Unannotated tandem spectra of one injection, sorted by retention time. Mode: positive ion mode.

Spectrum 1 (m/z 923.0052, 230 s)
185.944 (62);
250.911 (45);
259.939 (63);
268.917 (47);
319.927 (109);
320.909 (55);
321.929 (142);
337.944 (67);
340.927 (67);
341.941 (89);
342.921 (140);
385.178 (63);
411.943 (67);
413.937 (47);
433.941 (120);
451.954 (137);
453.952 (120);
454.932 (99);
543.967 (134);
545.957 (47);
563.968 (107);
565.964 (232);
566.968 (48);
656.967 (72);
658.956 (55);
675.989 (94);
677.980 (496);
678.978 (187);
693.336 (65);
769.977 (67);
772.656 (55);
789.988 (768);
790.979 (87);
791.999 (57);
923.011 (999)

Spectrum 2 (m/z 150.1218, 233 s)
120.072 (32);
134.092 (145);
135.099 (609);
136.100 (175);
150.123 (999)

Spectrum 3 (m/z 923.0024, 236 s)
229.917 (94);
234.925 (87);
236.957 (67);
259.930 (54);
299.929 (146);
319.939 (154);
321.928 (387);
324.912 (92);
341.928 (173);
379.263 (160);
380.249 (115);
431.953 (65);
433.942 (112);
451.952 (246);
453.947 (231);
454.931 (96);
473.955 (71);
474.934 (156);
521.344 (90);
545.947 (146);
549.371 (200);
563.969 (96);
565.960 (362);
566.950 (152);
657.962 (121);
675.966 (102);
677.976 (999);
678.974 (131);
769.988 (110);
789.982 (871);
790.996 (131);
807.994 (90);
855.561 (214);
856.565 (81);
923.008 (912)

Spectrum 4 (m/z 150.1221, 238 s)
120.072 (17);
134.091 (119);
135.098 (552);
136.102 (55);
150.122 (999)

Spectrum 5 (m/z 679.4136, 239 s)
150.125 (82);
403.293 (49);
676.391 (44);
677.426 (485);
677.877 (62);
679.421 (999)

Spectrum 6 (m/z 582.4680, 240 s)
304.263 (999);
305.263 (113);
311.292 (68);
368.356 (142);
369.365 (43);
394.363 (34);
395.407 (21);
443.222 (31);
457.170 (38);
511.198 (30);
529.222 (25)

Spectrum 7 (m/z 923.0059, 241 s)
229.929 (110);
238.964 (74);
247.928 (82);
249.915 (66);
250.908 (123);
299.929 (97);
321.932 (225);
339.935 (146);
341.933 (97);
370.979 (74);
411.954 (128);
413.940 (148);
432.957 (87);
433.947 (235);
451.952 (77);
453.960 (284);
454.931 (151);
515.969 (100);
523.966 (158);
543.967 (245);
545.959 (258);
553.260 (115);
563.967 (84);
565.973 (368);
566.963 (130);
657.980 (258);
675.976 (120);
677.984 (999);
678.988 (225);
789.996 (759);
791.004 (302);
808.013 (133)

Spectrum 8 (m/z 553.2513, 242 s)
419.185 (947);
446.826 (999);
551.716 (684)

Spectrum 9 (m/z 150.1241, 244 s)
120.075 (46);
121.083 (24);
134.090 (118);
135.098 (596);
136.100 (56);
150.122 (999)

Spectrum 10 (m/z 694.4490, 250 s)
399.204 (98);
487.269 (55);
692.438 (91);
694.452 (999)

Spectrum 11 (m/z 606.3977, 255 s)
503.375 (18);
562.600 (15);
603.333 (13);
604.838 (17);
606.392 (999)

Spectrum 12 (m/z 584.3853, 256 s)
196.115 (9);
503.378 (6);
546.310 (6);
565.189 (9);
581.354 (10);
582.348 (8);
582.694 (7);
584.385 (999)

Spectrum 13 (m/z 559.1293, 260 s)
301.211 (401);
302.210 (48);
497.288 (44);
519.259 (999);
520.257 (280);
521.263 (24);
557.316 (33)

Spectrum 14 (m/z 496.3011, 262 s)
308.119 (10);
385.146 (15);
441.217 (152);
442.221 (33);
494.265 (11);
494.768 (17);
496.303 (999)

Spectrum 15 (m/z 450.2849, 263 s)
151.074 (92);
175.140 (100);
183.108 (114);
192.115 (201);
198.113 (161);
207.120 (676);
216.128 (393);
225.133 (580);
241.128 (80);
265.127 (138);
283.177 (457);
292.188 (633);
292.686 (593);
294.078 (78);
301.189 (399);
301.700 (172);
309.259 (109);
357.270 (82);
365.212 (781);
366.202 (121);
377.252 (734);
377.752 (462);
378.257 (180);
378.741 (82);
379.739 (91);
383.219 (999);
384.229 (140);
386.263 (100);
387.206 (82);
401.235 (123);
407.222 (143);
409.204 (196);
425.235 (267);
427.215 (339);
447.292 (87);
450.285 (129)

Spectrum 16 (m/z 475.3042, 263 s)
250.063 (26);
251.046 (931);
252.052 (74);
306.125 (42);
307.112 (967);
308.114 (125);
309.118 (33);
325.120 (31);
362.189 (56);
363.173 (999);
364.178 (293);
365.180 (26);
418.257 (21);
419.241 (78);
420.258 (27);
472.269 (23);
472.368 (34)

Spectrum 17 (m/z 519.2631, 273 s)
307.111 (33);
326.254 (22);
479.263 (999);
480.273 (185);
481.277 (24);
516.279 (26);
519.259 (693)

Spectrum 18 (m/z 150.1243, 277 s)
120.074 (20);
121.080 (16);
134.087 (65);
135.098 (784);
136.102 (82);
150.122 (999)

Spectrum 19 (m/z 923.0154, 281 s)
150.119 (136);
175.982 (76);
236.969 (122);
250.904 (142);
271.928 (109);
321.926 (161);
339.945 (136);
341.928 (158);
342.920 (223);
350.973 (79);
431.945 (71);
433.941 (128);
453.946 (327);
513.793 (106);
519.244 (117);
525.933 (106);
544.291 (73);
545.965 (158);
565.954 (585);
566.945 (106);
580.789 (90);
609.431 (79);
657.972 (207);
675.971 (201);
677.974 (912);
678.973 (139);
679.991 (109);
789.984 (895);
791.000 (373);
923.009 (999)

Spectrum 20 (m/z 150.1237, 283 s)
134.089 (111);
135.097 (792);
136.100 (52);
150.122 (999)

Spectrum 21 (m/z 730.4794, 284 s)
375.303 (71);
596.271 (71);
597.291 (103);
604.820 (71);
618.751 (43);
686.429 (81);
727.455 (59);
728.150 (53);
728.488 (136);
730.473 (999)

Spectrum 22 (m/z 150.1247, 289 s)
120.073 (35);
134.090 (130);
135.098 (745);
136.102 (61);
150.122 (999)

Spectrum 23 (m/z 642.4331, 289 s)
365.226 (6);
511.275 (6);
567.343 (9);
582.887 (9);
585.361 (6);
602.340 (11);
611.403 (8);
615.422 (7);
624.421 (6);
639.176 (7);
639.418 (15);
640.395 (6);
642.425 (999)

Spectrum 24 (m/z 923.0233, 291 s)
106.845 (99);
175.984 (106);
235.978 (93);
247.931 (79);
249.948 (58);
299.922 (123);
321.932 (224);
341.952 (86);
347.984 (97);
350.979 (99);
360.947 (69);
383.931 (62);
431.945 (137);
433.943 (187);
451.956 (97);
453.951 (280);
454.943 (187);
471.330 (79);
536.311 (74);
543.966 (125);
545.952 (231);
565.963 (405);
566.959 (210);
569.131 (104);
616.350 (93);
655.968 (155);
657.958 (201);
677.975 (999);
678.986 (93);
739.471 (93);
789.982 (928);
790.991 (123);
802.348 (72);
808.000 (86);
919.281 (69)

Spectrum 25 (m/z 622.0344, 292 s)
311.290 (61);
312.293 (47);
340.357 (97);
358.365 (46);
373.974 (47);
455.976 (56);
558.011 (54);
619.349 (90);
619.489 (48);
620.411 (999)

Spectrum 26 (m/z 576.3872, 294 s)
535.291 (8);
537.304 (9);
573.515 (9);
576.384 (999)

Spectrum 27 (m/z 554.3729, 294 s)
551.321 (73);
552.329 (43);
552.532 (9);
554.370 (999)

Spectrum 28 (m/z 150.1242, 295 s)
122.088 (17);
134.090 (122);
135.098 (731);
136.101 (71);
150.123 (999)

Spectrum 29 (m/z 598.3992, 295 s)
269.249 (28);
329.237 (41);
532.347 (30);
553.336 (59);
554.345 (40);
555.343 (26);
558.235 (38);
595.378 (102);
595.583 (35);
596.335 (63);
596.601 (170);
598.402 (999)

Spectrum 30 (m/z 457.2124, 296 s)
189.012 (40);
218.088 (39);
246.105 (184);
247.107 (97);
301.143 (262);
302.140 (70);
413.264 (999);
414.271 (375);
415.297 (36);
417.303 (45);
440.174 (35);
440.339 (45);
455.350 (182)

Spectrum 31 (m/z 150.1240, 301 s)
120.071 (24);
121.082 (15);
122.090 (27);
134.092 (133);
135.099 (692);
136.102 (107);
138.085 (17);
150.124 (999)

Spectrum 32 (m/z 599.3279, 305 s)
136.109 (9);
138.105 (9);
151.137 (12);
311.301 (11);
312.331 (10);
313.329 (23);
340.351 (20);
465.291 (7);
550.807 (8);
583.346 (11);
590.534 (12);
597.591 (15);
599.329 (999)

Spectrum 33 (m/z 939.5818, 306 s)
481.283 (999);
482.288 (219);
483.288 (58);
483.394 (52);
512.788 (50);
579.004 (45);
601.341 (471);
602.345 (212);
690.111 (49);
937.604 (34);
939.595 (84)

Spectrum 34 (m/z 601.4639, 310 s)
149.121 (7);
328.161 (8);
341.371 (7);
505.284 (6);
598.376 (5);
598.625 (5);
598.895 (7);
599.329 (62);
601.469 (999)

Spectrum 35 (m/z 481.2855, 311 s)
240.901 (64);
243.167 (124);
284.182 (55);
320.165 (45);
343.128 (76);
437.301 (36);
439.311 (202);
440.310 (58);
441.304 (441);
442.299 (138);
443.311 (39);
459.331 (60);
478.343 (52);
479.339 (223);
481.284 (999)

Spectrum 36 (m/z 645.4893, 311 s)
371.164 (35);
441.370 (54);
497.276 (82);
586.752 (32);
601.330 (160);
602.344 (84);
603.354 (91);
604.344 (30);
605.484 (34);
629.377 (42);
642.419 (40);
642.928 (48);
643.358 (30);
645.493 (999)

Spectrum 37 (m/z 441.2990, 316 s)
300.900 (47);
315.157 (249);
371.158 (73);
399.319 (57);
437.355 (48);
439.350 (999)

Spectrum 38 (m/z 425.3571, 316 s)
342.833 (79);
407.294 (56);
422.342 (35);
423.324 (355);
425.357 (999)

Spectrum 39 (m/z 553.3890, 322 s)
311.297 (65);
312.301 (28);
453.381 (36);
513.361 (34);
538.518 (35);
550.418 (30);
550.631 (93);
551.375 (155);
551.644 (30);
553.395 (999)

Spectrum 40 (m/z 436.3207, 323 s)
371.180 (40);
371.358 (35);
380.265 (51);
397.298 (47);
420.290 (107);
433.329 (45);
434.344 (63);
436.319 (999)

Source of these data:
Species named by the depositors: Multiple
Acquired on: micrOTOF-Q II
Preparation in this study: Ethyl acetate extracts of isolate cultures; LC-MS on micrOTOF-Q II.
Study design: Soil bacterial isolates were grown in media with high or low phosphate, with or without Arabidopsis root exudate, to see how phosphate and exudate change their metabolites. Each isolate from box one of the library was extracted with ethyl acetate.
Extract: ethyl acetate
Strain: isolate 201
